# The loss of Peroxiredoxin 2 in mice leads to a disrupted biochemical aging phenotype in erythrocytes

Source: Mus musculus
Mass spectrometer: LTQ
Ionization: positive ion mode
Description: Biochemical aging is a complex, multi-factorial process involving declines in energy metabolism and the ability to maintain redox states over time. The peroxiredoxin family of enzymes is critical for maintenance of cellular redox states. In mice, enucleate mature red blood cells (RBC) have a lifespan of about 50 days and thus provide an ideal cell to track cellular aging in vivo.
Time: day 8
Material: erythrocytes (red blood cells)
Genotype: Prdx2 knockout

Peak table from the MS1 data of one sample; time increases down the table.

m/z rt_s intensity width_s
374.2 383 1.1e4 5
122.2 383 1.0e4 17
215.1 384 2.2e4 22
256.2 384 2.4e4 18
170.1 385 4.2e4 20
526.1 385 3.5e4 7
251.1 385 2.5e4 9
133.1 385 2.3e4 33
138.2 385 1.9e4 28
186.1 385 5.3e4 33
136.2 385 5.1e4 20
217.1 385 4.2e4 25
193.2 385 3.7e4 19
137.1 385 2.8e4 31
370.3 386 3.4e4 13
287.1 386 2.4e4 18
400.4 386 1.4e4 7
432.9 386 1.2e4 6
361.3 386 1.1e4 3
378.0 386 1.0e4 2
482.8 386 1.0e4 8
803.9 386 9.2e3 5
329.4 386 2.1e4 5
265.1 386 1.7e4 9
389.3 386 1.2e4 2
377.4 386 1.2e4 8
380.4 386 7.9e3 3
429.5 386 7.2e3 6
376.4 387 1.8e4 8
406.6 387 1.4e4 3
366.4 387 8.5e3 7
411.0 387 5.0e4 2
259.9 387 2.7e4 16
412.9 387 1.1e4 6
375.4 387 3.2e4 17
418.7 387 2.3e4 4
253.1 387 1.4e4 11
431.7 387 7.4e3 4
410.0 388 2.1e4 6
111.2 388 7.8e3 14
